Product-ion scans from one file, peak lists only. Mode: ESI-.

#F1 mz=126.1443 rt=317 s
{"mz": [55.018, 59.013, 71.049, 82.070, 83.049, 85.028, 98.065, 126.144], "intensity": [1, 1, 1, 1, 2, 2, 1, 100]}

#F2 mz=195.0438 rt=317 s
{"mz": [59.013, 78.958, 87.040, 88.014, 88.047, 89.020, 89.054, 90.026, 96.968, 112.014, 113.020, 114.026, 130.992, 138.031, 151.112, 160.841, 176.895, 195.043], "intensity": [5, 19, 7, 14, 16, 27, 6, 5, 50, 18, 43, 28, 6, 4, 8, 100, 5, 12]}

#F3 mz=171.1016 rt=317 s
{"mz": [59.013, 71.049, 78.958, 89.023, 96.968, 99.080, 99.925, 109.065, 115.920, 125.096, 127.076, 127.111, 127.955, 134.864, 136.862, 141.982, 153.090, 171.103], "intensity": [1, 2, 1, 15, 1, 2, 3, 1, 2, 3, 3, 12, 1, 1, 1, 1, 3, 100]}

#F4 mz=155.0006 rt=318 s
{"mz": [59.013, 74.024, 78.958, 96.968, 111.044, 111.080, 136.917], "intensity": [100, 3, 38, 88, 4, 5, 12]}

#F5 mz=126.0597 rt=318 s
{"mz": [55.018, 59.013, 69.033, 82.029, 82.069, 83.049, 85.028, 97.065, 99.007, 126.059], "intensity": [3, 4, 3, 2, 2, 3, 2, 2, 2, 100]}

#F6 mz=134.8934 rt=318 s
{"mz": [92.024, 99.925, 107.036, 107.048, 134.893], "intensity": [38, 3, 5, 2, 100]}

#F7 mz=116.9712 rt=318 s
{"mz": [99.925, 100.925], "intensity": [100, 5]}

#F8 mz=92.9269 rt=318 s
{"mz": [59.013, 65.013, 66.034, 92.927], "intensity": [8, 12, 3, 100]}

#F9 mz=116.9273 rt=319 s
{"mz": [99.925, 100.925, 116.927], "intensity": [15, 1, 100]}

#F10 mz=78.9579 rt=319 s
{"mz": [63.962, 78.958], "intensity": [1, 100]}

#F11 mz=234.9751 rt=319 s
{"mz": [59.013, 121.052, 122.059, 136.039, 148.939, 150.055, 151.063, 207.953], "intensity": [100, 8, 6, 3, 3, 12, 13, 5]}

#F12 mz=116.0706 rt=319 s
{"mz": [99.925, 116.070], "intensity": [100, 9]}

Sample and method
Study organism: Rattus norvegicus
MS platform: Thermo Q Exactive HF-X Orbitrap
Sample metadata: method: negative ion mode, reversed phase HSS T3; chromatography: Reversed phase; ACQUITY UPLC HSS T3 (100 x 2.1mm,1.8um); material: Rat H9C2 cell line
Project: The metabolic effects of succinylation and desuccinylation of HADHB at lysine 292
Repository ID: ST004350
